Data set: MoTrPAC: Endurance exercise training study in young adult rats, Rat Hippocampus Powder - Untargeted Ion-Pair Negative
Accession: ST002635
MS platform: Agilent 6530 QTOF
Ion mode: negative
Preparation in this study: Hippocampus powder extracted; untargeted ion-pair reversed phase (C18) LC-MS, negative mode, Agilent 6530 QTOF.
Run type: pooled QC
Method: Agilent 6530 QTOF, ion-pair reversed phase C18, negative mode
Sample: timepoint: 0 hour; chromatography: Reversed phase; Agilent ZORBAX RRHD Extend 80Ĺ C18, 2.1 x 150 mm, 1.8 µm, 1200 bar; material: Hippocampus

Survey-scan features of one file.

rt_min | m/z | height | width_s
15.15 | 470.225 | 3.9e3 | 4
15.15 | 721.272 | 3.3e3 | 4
15.15 | 1152.074 | 3.1e3 | 4
15.15 | 509.116 | 2.5e3 | 4
15.15 | 480.273 | 2.3e3 | 4
15.15 | 1138.547 | 2.3e3 | 4
15.15 | 806.436 | 2.2e3 | 3
15.15 | 556.938 | 1.4e3 | 4
15.15 | 550.990 | 1.4e3 | 4
15.15 | 644.298 | 1.4e3 | 5
15.15 | 377.162 | 1.3e3 | 4
15.15 | 787.553 | 1.2e3 | 4
15.15 | 516.928 | 1.1e3 | 4
15.18 | 353.216 | 1.1e3 | 13
15.20 | 602.347 | 3.5e3 | 6
15.20 | 425.259 | 3.1e3 | 4
15.20 | 666.300 | 2.5e3 | 5
15.20 | 513.992 | 1.8e3 | 5
15.20 | 516.967 | 1.7e3 | 4
15.20 | 868.063 | 1.4e3 | 4
15.20 | 367.232 | 1.3e3 | 6
15.20 | 596.385 | 1.2e3 | 6
15.20 | 593.022 | 1.1e3 | 8
15.22 | 996.743 | 4.3e3 | 5
15.22 | 130.944 | 4.3e3 | 7
15.22 | 468.199 | 3.8e3 | 6
15.22 | 465.224 | 3.7e3 | 5
15.22 | 1081.719 | 3.1e3 | 5
15.22 | 546.299 | 3.0e3 | 6
15.22 | 390.002 | 2.4e3 | 6
15.22 | 112.986 | 2.3e3 | 5
15.22 | 401.899 | 2.0e3 | 5
15.22 | 477.953 | 1.9e3 | 5
15.22 | 589.390 | 1.9e3 | 15
15.22 | 660.350 | 1.6e3 | 5
15.22 | 502.294 | 1.2e3 | 6
15.22 | 497.317 | 1.2e3 | 11
15.23 | 668.313 | 3.6e3 | 6
15.23 | 692.315 | 3.2e3 | 4
15.23 | 549.321 | 3.1e3 | 5
15.23 | 469.285 | 2.4e3 | 8
15.23 | 838.269 | 2.2e3 | 5
15.23 | 231.943 | 2.1e3 | 5
15.23 | 628.360 | 2.1e3 | 5
15.23 | 410.163 | 2.0e3 | 6
15.23 | 554.007 | 1.9e3 | 6
15.23 | 719.276 | 1.8e3 | 4
15.23 | 543.324 | 1.8e3 | 7
15.23 | 716.254 | 1.7e3 | 4
15.23 | 568.317 | 1.7e3 | 19
15.23 | 461.365 | 1.7e3 | 6
15.23 | 686.366 | 1.7e3 | 6
15.23 | 566.501 | 1.6e3 | 7
15.23 | 947.246 | 1.5e3 | 4
15.23 | 1117.200 | 1.5e3 | 4
15.23 | 923.245 | 1.5e3 | 4
15.23 | 526.459 | 1.5e3 | 6
15.23 | 550.203 | 1.5e3 | 4
15.23 | 585.306 | 1.3e3 | 10
15.23 | 375.250 | 1.2e3 | 4
15.23 | 489.360 | 1.2e3 | 6
15.23 | 889.232 | 1.1e3 | 4
15.25 | 481.330 | 4.3e3 | 6
15.25 | 601.423 | 3.9e3 | 5
15.25 | 822.566 | 3.2e3 | 4
15.25 | 529.175 | 2.4e3 | 6
15.25 | 458.349 | 1.7e3 | 6
15.25 | 460.283 | 1.6e3 | 5
15.25 | 513.311 | 1.4e3 | 5
15.25 | 443.315 | 1.3e3 | 9
15.25 | 788.613 | 1.0e3 | 22
15.25 | 543.369 | 1.0e3 | 6
15.27 | 523.227 | 4.8e3 | 5
15.27 | 447.172 | 3.7e3 | 6
15.27 | 528.474 | 3.3e3 | 15
15.27 | 662.399 | 3.1e3 | 4
15.27 | 798.562 | 3.0e3 | 5
15.27 | 537.257 | 2.9e3 | 6
15.27 | 608.205 | 1.9e3 | 6
15.27 | 1153.169 | 1.8e3 | 4
15.27 | 1102.669 | 1.4e3 | 11
15.27 | 611.181 | 1.3e3 | 6
15.27 | 729.281 | 1.3e3 | 20
15.27 | 1027.479 | 1.3e3 | 4
15.27 | 741.428 | 1.1e3 | 6
15.28 | 659.426 | 4.7e3 | 5
15.28 | 939.530 | 2.8e3 | 6
15.28 | 942.505 | 2.6e3 | 4
15.28 | 607.513 | 2.3e3 | 6
15.28 | 1024.506 | 1.4e3 | 7
15.30 | 970.135 | 3.5e3 | 6
15.30 | 806.506 | 2.3e3 | 9
15.30 | 534.283 | 2.2e3 | 7
15.30 | 612.385 | 2.0e3 | 6
15.30 | 936.556 | 2.0e3 | 5
15.30 | 820.517 | 2.0e3 | 18
15.30 | 382.295 | 1.5e3 | 6
15.30 | 472.232 | 1.4e3 | 8
15.30 | 532.301 | 1.3e3 | 11
15.30 | 984.210 | 1.2e3 | 16
15.32 | 807.512 | 4.4e3 | 7
15.32 | 394.182 | 4.2e3 | 7
15.32 | 409.236 | 3.7e3 | 5
15.32 | 609.411 | 3.7e3 | 5
15.32 | 559.393 | 3.1e3 | 10
15.32 | 476.184 | 2.6e3 | 8
15.32 | 800.355 | 2.1e3 | 9
15.32 | 505.426 | 2.0e3 | 4
15.32 | 351.221 | 1.9e3 | 8
15.32 | 570.338 | 1.7e3 | 8
15.32 | 397.157 | 1.3e3 | 14
15.32 | 1025.634 | 1.3e3 | 5
15.32 | 558.189 | 1.2e3 | 9
15.32 | 823.612 | 1.1e3 | 8
15.32 | 882.358 | 1.1e3 | 6
15.33 | 530.303 | 4.6e3 | 7
15.33 | 477.393 | 4.6e3 | 5
15.33 | 473.213 | 2.4e3 | 6
15.33 | 894.256 | 2.1e3 | 10
15.33 | 889.514 | 1.8e3 | 6
15.33 | 405.221 | 1.2e3 | 6
15.35 | 281.249 | 4.1e3 | 9
15.35 | 806.305 | 4.0e3 | 11
15.35 | 803.330 | 3.5e3 | 8
15.35 | 888.309 | 2.1e3 | 8
15.35 | 760.551 | 2.1e3 | 5
15.35 | 485.282 | 1.9e3 | 6
15.35 | 265.217 | 1.8e3 | 5
15.35 | 622.334 | 1.8e3 | 6
15.35 | 401.266 | 1.5e3 | 6
15.35 | 619.316 | 1.4e3 | 6
15.35 | 381.244 | 1.3e3 | 8
15.35 | 529.477 | 1.2e3 | 12
15.35 | 1067.649 | 1.2e3 | 6
15.37 | 321.210 | 3.1e3 | 8
15.37 | 484.366 | 2.5e3 | 8
15.37 | 891.283 | 2.1e3 | 9
15.37 | 584.259 | 1.7e3 | 6
15.37 | 282.252 | 1.6e3 | 4
15.37 | 569.346 | 1.6e3 | 9
15.37 | 1045.664 | 1.5e3 | 7
15.37 | 979.235 | 1.4e3 | 9
15.37 | 585.413 | 1.3e3 | 10
15.38 | 1152.164 | 4.3e3 | 11
15.38 | 809.279 | 3.7e3 | 12
15.38 | 583.256 | 2.7e3 | 7
15.38 | 572.319 | 2.4e3 | 8
15.38 | 885.335 | 1.5e3 | 8
15.38 | 976.261 | 1.2e3 | 14
15.40 | 1075.694 | 4.3e3 | 5
15.40 | 973.626 | 3.5e3 | 5
15.40 | 550.335 | 2.9e3 | 9
15.40 | 560.296 | 2.9e3 | 5
15.40 | 744.370 | 1.8e3 | 9
15.40 | 648.249 | 1.6e3 | 5
15.40 | 487.343 | 1.3e3 | 11
15.42 | 563.272 | 3.6e3 | 6
15.42 | 437.290 | 2.9e3 | 7
15.42 | 750.319 | 2.6e3 | 6
15.42 | 729.385 | 2.3e3 | 4
15.42 | 999.641 | 1.8e3 | 4
15.42 | 631.491 | 1.7e3 | 5
15.42 | 1101.709 | 1.5e3 | 5
15.42 | 1160.673 | 1.5e3 | 6
15.42 | 517.388 | 1.1e3 | 17
15.43 | 856.569 | 4.8e3 | 5
15.43 | 1104.686 | 4.6e3 | 6
15.43 | 830.553 | 4.3e3 | 6
15.43 | 423.173 | 4.1e3 | 8
15.43 | 833.528 | 3.2e3 | 8
15.43 | 859.543 | 3.0e3 | 5
15.43 | 1189.663 | 2.6e3 | 6
15.43 | 600.410 | 2.5e3 | 12
15.43 | 435.253 | 2.5e3 | 7
15.43 | 747.344 | 2.2e3 | 7
15.43 | 566.348 | 2.1e3 | 9
15.43 | 395.249 | 1.9e3 | 5
15.43 | 506.328 | 1.8e3 | 9
15.43 | 835.295 | 1.8e3 | 7
15.43 | 435.128 | 1.7e3 | 6
15.43 | 630.378 | 1.6e3 | 7
15.43 | 915.533 | 1.5e3 | 6
15.43 | 666.207 | 1.4e3 | 8
15.43 | 941.546 | 1.4e3 | 6
15.43 | 832.321 | 1.4e3 | 8
15.43 | 352.244 | 1.2e3 | 34
15.43 | 944.526 | 1.2e3 | 4
15.43 | 918.506 | 1.1e3 | 7
15.45 | 1093.202 | 4.2e3 | 8
15.45 | 505.176 | 3.3e3 | 8
15.45 | 614.402 | 3.3e3 | 7
15.45 | 1178.179 | 2.5e3 | 10
15.45 | 805.628 | 2.1e3 | 7
15.45 | 879.647 | 1.9e3 | 4
15.45 | 530.367 | 1.8e3 | 13
15.45 | 821.437 | 1.8e3 | 8
15.45 | 581.229 | 1.7e3 | 8
15.45 | 633.353 | 1.6e3 | 6
15.45 | 508.152 | 1.6e3 | 7
15.45 | 584.517 | 1.5e3 | 7
